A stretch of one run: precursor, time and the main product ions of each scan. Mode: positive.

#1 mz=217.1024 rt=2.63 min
MZ         rel. int.
83.053     521
85.023     260
93.071     444
103.054    276
105.044    429
116.050    766
121.064    9999
121.091    337
122.068    1133
134.019    214
134.059    9511
135.060    276
160.046    276
170.043    750
184.084    643
189.066    214
193.021    398
194.918    291
198.083    291
201.090    291
202.063    536
217.105    551

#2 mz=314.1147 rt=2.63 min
MZ         rel. int.
115.983    1701
116.005    1660
119.085    2425
149.058    9999
150.061    2425
165.059    3191
171.057    1404
173.079    1830
176.025    1660
183.073    1489
184.125    1404
190.002    1830
194.079    1489
198.048    1575
201.075    2340
202.021    1446
202.075    1446
203.082    1489
219.070    2468
223.158    1575
229.083    1915
233.086    1660
238.068    1404
250.062    1404
251.089    1999
273.059    1787
282.094    4765
301.113    1872

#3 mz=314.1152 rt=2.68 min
MZ         rel. int.
95.047     1721
131.975    1814
149.059    9999
157.971    1349
170.073    1349
177.007    3022
179.077    1395
191.009    1302
193.089    1534
203.101    1302
219.018    1256
221.097    1302
224.097    2186
233.231    1953
236.088    1442
248.083    1999
251.067    1628
257.085    1907
259.075    1628
262.132    1442
273.090    1395
274.730    1395
294.692    1767
294.917    1442
301.052    1721
302.001    1302
304.099    5859
305.092    1395

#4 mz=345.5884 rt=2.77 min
MZ         rel. int.
105.032    9999
106.036    1571
125.060    1800
130.063    1954
174.027    1877
191.035    1265
192.079    1149
196.038    1111
201.012    1609
203.037    1341
216.100    1265
216.267    1341
219.021    1877
221.017    1265
221.996    1686
224.106    8886
225.115    1149
226.985    2184
232.114    1800
234.038    1417
237.027    5131
244.993    2719
277.843    1723
279.037    6205
280.044    1379
281.062    1341
295.060    1265
296.000    1188

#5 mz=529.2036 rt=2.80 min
MZ         rel. int.
85.027     479
121.030    673
127.039    461
152.071    1936
160.078    424
175.041    802
205.084    562
221.079    470
227.068    562
229.084    756
241.077    507
245.075    968
246.083    654
273.057    535
289.054    470
290.055    571
415.169    1594
416.173    516
429.121    784
485.215    1456
489.136    535
493.130    728
519.680    433
526.167    479
526.238    3078
527.172    617
527.256    525
529.203    9999

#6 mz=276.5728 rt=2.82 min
MZ         rel. int.
119.048    1490
124.991    662
143.000    973
147.044    2499
148.046    507
158.994    840
161.013    1445
170.997    374
175.039    4731
176.043    507
177.006    817
179.023    1721
179.069    576
185.007    691
203.023    4812
204.035    495
207.065    9999
208.069    1761
213.041    806
221.032    2234
222.046    4082
231.053    1352
234.949    633
245.036    397
256.060    4502
257.063    553
263.042    1284
265.061    2090

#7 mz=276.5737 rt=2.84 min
MZ         rel. int.
98.976     868
119.049    1482
124.990    1126
128.984    351
143.001    1019
147.045    1706
161.012    2296
175.039    4953
176.041    468
177.007    1005
179.023    2029
179.068    375
185.012    975
203.023    3178
207.065    9999
208.068    965
213.041    395
221.032    1282
222.046    4348
223.049    473
231.053    824
237.027    512
245.033    390
247.053    414
256.061    3618
263.038    633
265.066    1921
274.071    546

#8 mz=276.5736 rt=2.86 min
MZ         rel. int.
98.974     674
119.048    837
124.990    1241
143.001    693
147.044    2069
157.040    664
158.998    520
161.010    818
175.039    2715
179.024    914
185.012    741
203.022    2541
203.074    452
204.026    462
207.065    9999
208.074    635
219.055    414
221.033    3369
222.046    2954
231.054    674
234.953    760
244.997    529
245.033    481
252.966    876
255.078    462
256.060    4089
257.054    452
265.061    3388

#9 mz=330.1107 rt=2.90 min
MZ         rel. int.
83.048     1190
85.029     4345
109.902    1190
149.057    4702
170.997    1250
175.040    2380
189.005    1101
190.062    1310
201.014    1875
204.021    1190
219.013    2084
224.091    1101
226.072    2084
231.108    2053
234.064    1755
237.029    2678
239.069    1339
287.062    1279
289.080    4909
289.154    1101
289.332    1459
298.089    7260
299.090    1101
307.058    1577
307.093    9999
315.071    1666
316.100    7411
328.171    1697

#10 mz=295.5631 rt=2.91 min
MZ         rel. int.
85.027     950
98.975     876
110.975    655
140.984    604
143.001    692
158.998    619
175.041    3491
176.043    523
177.009    560
187.039    862
189.006    604
202.041    508
203.070    2790
213.054    1156
219.018    1554
227.071    1745
229.081    530
237.026    906
241.052    1481
245.080    6664
246.086    714
265.009    604
275.057    980
283.021    633
284.055    9999
285.055    537
293.060    7162
294.058    530

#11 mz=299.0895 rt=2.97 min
MZ         rel. int.
85.030     1811
104.043    940
116.041    836
120.079    801
121.031    906
121.057    1011
162.052    836
173.015    906
175.036    1011
183.100    1255
203.061    1080
205.118    1185
213.056    801
219.171    1115
229.100    1150
239.099    1011
241.074    2160
254.949    906
255.012    906
264.026    697
266.110    732
273.048    801
274.074    1324
278.045    1011
282.148    1881
295.080    732
297.067    1324
299.088    9999

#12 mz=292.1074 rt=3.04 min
MZ         rel. int.
91.055     533
107.077    331
142.051    1239
145.101    389
153.035    533
157.076    1758
158.082    418
160.032    331
175.049    720
177.022    346
191.020    490
193.052    360
205.053    677
209.043    490
220.036    533
221.043    879
227.041    418
229.082    375
235.112    634
241.057    490
251.067    2348
260.059    418
271.103    432
271.927    403
273.970    360
280.087    807
286.141    605
292.106    9999

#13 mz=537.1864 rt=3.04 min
MZ         rel. int.
121.028    918
135.117    1169
145.049    898
147.045    731
149.120    1002
173.078    981
175.038    751
192.070    856
200.073    4113
207.070    1461
218.079    3257
231.104    1127
242.120    731
275.089    1545
281.082    918
344.115    2359
355.115    814
362.124    1795
473.011    898
477.660    751
498.495    731
507.496    814
510.007    1002
511.012    731
519.145    939
534.136    1169
535.174    773
537.184    9999

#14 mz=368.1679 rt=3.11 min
MZ         rel. int.
93.070     387
109.064    355
119.087    716
121.099    1522
122.107    381
133.101    1008
137.089    552
145.048    399
158.998    381
175.036    742
180.108    336
207.067    729
237.024    571
238.130    488
259.052    495
301.054    590
341.656    507
350.158    6127
350.658    2239
351.156    989
355.150    330
359.161    9999
359.661    2842
360.169    735
361.663    304
366.141    355
366.176    330
368.166    8022

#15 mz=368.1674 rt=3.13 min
MZ         rel. int.
79.052     709
85.026     868
91.012     603
119.086    1011
121.098    1205
123.082    620
133.100    1205
137.090    603
145.051    780
158.996    638
177.008    780
186.094    904
189.006    922
191.128    780
207.054    904
219.021    815
243.102    780
279.125    798
281.106    922
298.072    851
341.141    851
350.155    8529
350.660    1880
359.165    7924
359.659    1684
360.162    709
360.837    798
368.168    9999

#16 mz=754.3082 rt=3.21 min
MZ         rel. int.
131.091    440
181.050    440
195.079    834
200.104    474
207.071    609
213.087    3078
218.118    3235
231.111    518
237.027    428
245.086    485
336.146    530
345.055    428
351.159    767
369.149    462
380.173    8691
381.176    1860
399.297    428
451.195    440
589.256    541
592.260    1781
593.250    541
635.707    564
662.512    440
717.324    451
725.034    440
750.883    440
751.358    789
754.307    9999

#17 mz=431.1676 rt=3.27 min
MZ         rel. int.
127.033    306
135.116    317
153.068    874
157.102    339
158.042    306
168.081    317
178.065    393
183.113    9999
184.115    1169
187.080    448
207.060    317
234.106    339
253.125    459
256.138    372
260.014    382
269.169    328
286.202    525
301.114    437
322.129    372
328.146    415
383.155    404
389.093    317
407.174    579
409.452    317
410.142    568
415.673    339
429.117    547
431.173    1661

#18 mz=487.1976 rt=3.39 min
MZ         rel. int.
131.085    1706
134.060    1288
152.985    1108
161.059    2125
161.097    1227
187.082    1317
203.176    2096
205.091    1197
209.052    1167
211.146    1138
215.107    1348
219.179    1138
231.058    1706
243.086    1197
243.119    1257
244.099    1167
245.056    1317
249.088    1377
283.124    1348
337.130    1048
341.174    1317
372.091    1078
418.165    1348
427.210    1108
462.163    1227
484.218    1527
485.221    1437
487.196    9999

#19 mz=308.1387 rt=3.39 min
MZ         rel. int.
107.068    635
120.092    567
130.066    2358
136.039    8954
147.096    839
149.045    726
155.070    748
156.016    771
171.089    1088
173.106    1451
177.013    567
191.077    862
196.122    590
213.038    590
222.088    884
226.090    635
227.072    612
231.076    635
231.138    590
233.011    590
249.102    1247
265.085    567
267.098    635
275.076    635
277.096    1745
290.927    793
299.858    703
308.138    9999

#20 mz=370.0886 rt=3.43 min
MZ         rel. int.
98.037     941
112.991    970
127.035    853
175.037    1294
187.085    970
189.010    941
196.086    823
199.052    853
205.128    941
207.068    3058
207.098    1294
212.105    853
241.060    941
264.093    1176
270.720    1176
288.099    1353
295.101    1088
296.048    1118
308.098    911
311.912    911
320.118    1147
327.151    999
337.163    970
342.061    1646
359.155    1940
359.664    2088
359.775    941
368.165    9999

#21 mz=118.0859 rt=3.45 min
MZ         rel. int.
115.506    1706
118.085    9999

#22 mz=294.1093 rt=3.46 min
MZ         rel. int.
105.033    381
137.025    211
137.129    235
159.022    178
172.078    308
175.028    202
185.059    194
187.062    211
189.071    202
196.054    227
201.008    186
202.089    680
203.090    178
207.062    219
225.055    219
244.133    186
251.067    550
252.084    461
259.062    283
272.112    251
274.095    211
274.144    1319
275.143    348
279.085    275
280.096    219
285.796    283
292.149    882
294.110    9999

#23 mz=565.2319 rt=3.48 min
MZ         rel. int.
153.058    438
157.100    489
167.070    2671
175.038    498
176.074    508
181.091    518
187.114    558
187.161    438
191.058    429
230.091    478
247.102    688
251.141    459
294.110    9999
295.112    977
337.106    1526
355.189    459
356.115    538
397.137    478
441.236    1256
445.242    718
459.236    1057
460.246    1296
469.225    429
487.243    738
519.211    438
519.254    1466
520.260    828
523.200    608

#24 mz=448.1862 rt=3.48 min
MZ         rel. int.
91.037     1047
105.033    1395
133.068    1976
133.101    1308
145.047    959
145.065    1889
146.059    1017
164.076    1133
167.069    959
175.038    2529
177.055    959
199.116    4592
203.039    988
203.068    6918
206.106    988
209.089    1133
219.064    1133
228.062    988
245.082    1075
265.121    988
277.123    1192
288.050    1105
311.113    1337
352.180    1047
366.152    1774
410.184    3371
446.128    988
448.180    9999

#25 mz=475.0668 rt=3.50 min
MZ         rel. int.
126.998    259
127.039    148
136.044    151
161.061    163
175.036    566
203.071    2231
204.077    322
205.075    190
231.098    178
245.082    286
251.064    220
267.063    1515
268.069    340
285.073    1235
286.072    283
297.222    154
337.060    160
343.062    286
371.059    355
373.065    169
389.064    199
413.197    160
423.038    157
431.069    142
441.268    139
459.272    169
460.275    129
475.067    9999

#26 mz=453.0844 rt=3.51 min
MZ         rel. int.
175.038    892
187.038    794
203.070    9999
204.073    1105
245.080    5117
246.086    565
288.086    804
289.089    336
453.087    424

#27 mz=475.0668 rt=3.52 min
MZ         rel. int.
158.074    313
161.059    370
175.036    651
176.039    362
185.088    378
203.045    362
203.069    2395
204.075    530
229.088    1117
231.104    643
233.075    498
245.078    514
267.063    1648
268.070    386
285.075    1310
286.143    313
327.070    346
343.056    450
356.116    330
371.029    434
371.054    627
389.061    362
441.265    490
445.248    450
459.274    587
473.210    699
473.272    337
475.068    9999

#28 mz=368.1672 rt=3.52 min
MZ         rel. int.
131.004    382
145.050    557
147.114    481
167.067    404
172.079    437
175.038    448
177.005    590
186.096    536
201.004    415
207.070    644
219.020    547
223.018    612
237.028    426
263.021    393
289.079    382
315.084    536
321.088    415
325.106    1683
330.081    634
332.213    393
342.217    481
344.119    426
350.159    1498
359.162    2262
359.664    1672
365.133    393
366.135    907
368.166    9999

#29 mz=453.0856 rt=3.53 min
MZ         rel. int.
141.070    279
147.043    488
173.099    237
175.041    1561
176.040    237
187.038    1672
203.037    293
203.070    9999
204.073    1428
215.107    244
245.044    314
245.082    6948
246.079    885
259.043    369
273.066    1721
274.061    279
288.087    5405
289.089    1881
338.175    300
355.210    272
374.154    397
410.852    265
411.218    286
433.148    320
449.096    251
450.136    892
451.145    565
453.092    704

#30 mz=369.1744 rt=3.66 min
MZ         rel. int.
97.029     945
109.103    737
120.045    908
121.034    737
158.996    756
187.111    662
193.063    680
203.069    662
207.070    1682
219.015    662
221.082    964
248.142    851
257.160    794
259.043    908
265.120    699
267.129    889
275.134    813
276.135    1020
301.058    794
309.100    775
342.167    813
351.095    737
351.152    1588
359.160    1588
359.659    813
360.169    2287
367.148    1305
369.175    9999

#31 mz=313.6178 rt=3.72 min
MZ         rel. int.
130.074    1645
145.069    1125
149.060    9999
161.019    1515
163.073    1645
169.102    1385
194.104    1559
198.068    2727
205.065    1559
205.087    1169
210.097    1645
212.075    1255
215.044    1125
219.076    1125
224.136    1341
229.101    3679
232.091    1385
233.014    1255
233.098    1385
243.272    1341
250.117    1341
259.109    1125
263.061    1472
263.098    2251
268.054    1125
272.095    3247
291.896    1775
294.079    1601

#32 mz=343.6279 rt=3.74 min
MZ         rel. int.
98.973     5468
116.986    4794
119.085    2023
134.996    4006
152.987    2322
173.131    2247
183.112    2023
186.052    2059
186.117    1947
195.022    2510
200.059    2023
200.115    1835
216.116    2697
218.108    2622
220.102    2622
229.099    9999
238.092    2059
250.107    3857
259.108    7602
263.091    3820
271.111    3071
272.113    1872
280.116    3444
281.108    2546
288.119    2059
289.122    2209
323.100    1910
342.092    1985

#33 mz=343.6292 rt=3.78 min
MZ         rel. int.
98.973     6645
116.984    5961
167.086    3354
180.096    3044
192.134    2546
205.090    2484
210.106    2484
216.111    4162
218.035    2546
229.062    2546
229.102    9999
232.088    3291
238.104    3291
239.178    3540
245.092    2546
250.088    2920
254.095    5776
259.109    4472
267.086    2856
268.119    5278
271.118    4409
279.100    4472
280.116    4099
281.115    2856
282.128    4038
288.089    4162
291.142    2484
307.119    2671

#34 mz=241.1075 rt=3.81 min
MZ         rel. int.
105.034    510
121.065    531
136.018    653
143.051    571
155.067    592
156.997    612
159.062    633
163.075    592
165.048    1041
177.052    980
178.063    633
179.069    633
180.046    510
180.078    510
181.082    531
183.063    1673
184.076    959
193.038    816
194.052    510
195.105    816
208.075    1245
210.114    612
211.057    1714
211.102    551
223.093    1367
224.101    592
226.078    776
241.106    9999

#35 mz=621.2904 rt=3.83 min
MZ         rel. int.
131.085    3291
145.103    3354
157.101    3547
161.128    4450
167.091    3676
171.116    3354
197.129    4387
207.061    3872
207.102    4323
221.115    3420
229.088    3291
231.137    4257
239.108    4838
245.081    3935
249.151    5224
271.169    4065
365.206    3806
381.198    3291
383.215    4387
393.244    3935
421.241    4709
457.258    9999
458.265    4709
481.262    3484
499.272    7094
500.275    5678
587.308    3613
621.293    3806

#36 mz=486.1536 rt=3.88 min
MZ         rel. int.
121.109    1233
157.064    1019
162.923    965
185.053    911
229.086    1340
242.078    3083
263.091    1743
267.062    9999
267.125    1045
268.072    992
292.818    885
303.079    1045
305.143    1770
311.202    938
321.010    911
331.103    965
342.162    1876
369.674    1153
387.718    885
425.196    938
447.864    992
451.384    885
459.722    885
467.244    1072
475.184    1072
475.687    1180
483.195    1180
483.314    911

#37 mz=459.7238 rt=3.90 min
MZ         rel. int.
105.044    166
126.052    190
145.053    224
155.854    214
171.051    181
185.084    190
189.094    185
219.038    171
242.091    181
250.996    176
255.097    181
258.835    204
303.109    185
309.140    171
326.152    200
334.137    190
343.156    176
353.672    319
357.142    209
360.685    352
361.111    166
382.157    190
389.181    409
412.719    185
445.728    846
446.237    423
450.720    271
459.724    9999

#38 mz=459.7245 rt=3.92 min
MZ         rel. int.
185.079    173
209.097    157
229.089    173
235.129    173
243.094    326
253.085    149
304.131    252
312.157    169
315.669    149
346.127    227
348.660    202
353.865    157
354.173    153
358.174    202
360.676    182
361.170    219
374.194    182
389.681    161
396.193    272
414.134    198
423.710    169
441.165    186
444.256    177
445.733    404
446.725    173
457.149    231
458.138    169
459.723    9999

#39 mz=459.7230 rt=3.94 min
MZ         rel. int.
108.079    227
128.063    301
161.059    281
175.038    308
196.087    261
201.057    234
201.093    315
205.108    241
228.104    248
272.146    294
288.139    234
289.131    227
318.147    328
327.153    281
333.124    261
347.214    288
349.656    227
353.157    288
353.668    462
354.168    502
398.131    254
410.204    241
439.228    281
443.132    268
445.724    864
446.231    348
457.156    248
459.726    9999

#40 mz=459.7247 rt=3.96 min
MZ         rel. int.
145.063    301
195.105    310
215.109    348
224.119    320
229.081    414
240.117    367
243.074    292
261.112    301
269.114    310
286.099    292
316.103    433
326.155    461
332.659    301
349.130    320
353.117    414
358.653    414
362.672    329
363.180    433
381.173    348
424.702    376
438.669    292
441.265    508
445.706    461
446.232    357
446.732    395
457.152    357
458.187    489
459.724    9999

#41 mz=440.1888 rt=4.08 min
MZ         rel. int.
127.040    736
138.097    197
140.992    180
145.048    406
146.063    185
147.086    226
159.003    284
219.016    238
229.086    324
229.124    226
231.054    209
237.026    440
237.124    272
250.109    203
267.125    614
297.107    203
299.157    209
309.145    180
328.664    290
337.164    319
343.238    232
350.658    388
359.674    284
368.677    255
373.663    191
383.157    278
398.148    429
440.190    9999

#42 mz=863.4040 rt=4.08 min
MZ         rel. int.
121.067    188
149.093    223
161.133    203
163.038    172
181.103    164
207.068    164
225.120    188
274.074    160
382.141    227
408.380    156
409.263    152
490.692    152
494.245    180
503.256    184
518.315    285
523.388    156
537.241    266
541.264    215
664.233    180
684.350    199
694.192    168
701.361    453
702.355    266
799.611    168
859.440    199
860.389    203
860.902    156
863.403    9999

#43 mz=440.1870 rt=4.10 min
MZ         rel. int.
123.112    916
127.038    817
133.033    743
161.128    1015
197.016    1064
200.073    743
201.061    817
202.995    1139
212.040    1262
227.181    743
232.191    743
238.120    916
301.911    743
308.873    817
328.170    1039
350.151    990
351.165    792
352.122    842
353.146    767
360.168    842
360.670    817
367.083    817
381.219    767
389.155    916
398.154    1064
398.870    866
417.427    940
440.190    9999

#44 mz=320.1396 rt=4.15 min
MZ         rel. int.
118.938    597
130.068    832
135.043    543
178.023    742
179.145    543
207.091    579
229.021    651
232.060    651
232.101    742
248.095    742
249.053    543
256.136    1211
259.044    687
260.070    742
260.088    723
263.119    3217
264.121    1483
281.036    651
281.077    1247
284.058    705
285.065    1736
300.085    3491
301.093    1501
305.118    615
307.112    651
311.663    597
317.997    579
320.142    9999

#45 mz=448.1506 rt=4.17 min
MZ         rel. int.
95.051     810
127.044    611
149.028    658
158.997    857
161.058    635
170.999    893
171.119    729
177.005    3242
201.010    787
201.088    611
219.018    2021
237.024    998
249.105    658
261.029    1927
279.039    4887
289.089    599
294.108    763
315.072    611
315.117    1621
324.124    1739
333.119    823
369.206    1105
387.139    1128
396.144    9999
397.138    1374
426.154    6122
426.653    2773
427.160    1575

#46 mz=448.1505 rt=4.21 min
MZ         rel. int.
158.996    1899
163.075    1783
177.004    1666
192.069    1279
216.069    1318
219.015    1628
221.013    1279
243.084    1434
245.137    2946
260.905    1279
273.064    1279
288.087    5346
293.120    1356
306.105    2286
315.119    2636
324.119    2093
336.128    1976
362.054    1860
365.043    1899
380.070    1821
387.134    1473
396.146    9999
397.144    1899
400.456    1434
405.149    2054
426.156    3720
426.651    1783
431.222    2597

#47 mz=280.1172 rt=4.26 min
MZ         rel. int.
85.065     915
113.058    1687
122.058    771
133.065    626
150.054    9999
151.055    1687
166.842    385
167.058    2964
168.096    361
203.103    867
205.098    602
207.061    265
215.972    771
223.121    940
227.072    578
229.034    602
229.091    458
242.087    313
244.088    458
261.079    915
264.128    434
269.000    458
278.058    506
280.115    3518

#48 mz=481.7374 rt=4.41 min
MZ         rel. int.
167.086    190
210.125    180
251.071    522
252.080    176
267.164    171
284.157    180
285.103    200
301.176    215
305.182    176
326.121    220
337.082    176
337.190    171
362.175    200
367.139    171
396.121    210
400.175    263
424.711    249
439.178    176
453.239    263
458.726    180
459.237    200
466.738    361
467.227    239
467.736    605
472.736    649
473.237    800
475.276    254
481.738    9999

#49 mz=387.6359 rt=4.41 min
MZ         rel. int.
98.975     1691
117.066    1250
131.003    1286
147.086    1360
149.059    1507
155.083    1250
158.998    1323
170.994    1323
173.100    1434
177.004    3015
180.076    1617
199.113    1985
224.111    1654
228.094    1250
276.101    2610
286.102    1360
297.267    1434
306.114    1728
315.121    6542
324.126    6249
325.129    1911
333.126    1875
334.136    1396
336.127    1765
345.129    7133
354.131    9999
363.132    3823
377.669    2756

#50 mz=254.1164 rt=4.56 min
MZ         rel. int.
97.989     945
105.033    8061
106.035    1244
123.079    1194
127.068    796
134.004    1144
156.941    1841
159.045    1343
159.081    1045
161.133    1493
175.047    1493
177.165    746
188.969    796
197.095    1493
198.101    1542
202.910    1045
203.038    1045
211.898    1094
215.071    1045
222.854    1393
223.006    1194
229.088    945
230.000    1144
235.944    696
237.131    1741
254.119    9999

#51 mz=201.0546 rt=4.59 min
MZ         rel. int.
88.903     995
108.053    1257
122.947    759
128.064    1675
129.066    1936
130.028    864
130.073    2486
145.058    1308
155.040    968
158.068    4633
158.964    890
159.076    3375
160.028    2748
168.016    785
168.949    1282
169.035    7851
171.080    1230
172.079    1989
176.984    2330
178.040    9999
184.083    2014
185.096    1282
187.040    2932
190.242    1387
192.051    968
194.993    942
199.115    1126
201.054    4369

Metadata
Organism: Citrus sinensis
Acquired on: maXis 4G
Preparation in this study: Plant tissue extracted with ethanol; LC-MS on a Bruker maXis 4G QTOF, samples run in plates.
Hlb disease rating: 5
Strain: Valencia
Health: Sick
Material: Roots
Genotype: rootstock: Swingle
Data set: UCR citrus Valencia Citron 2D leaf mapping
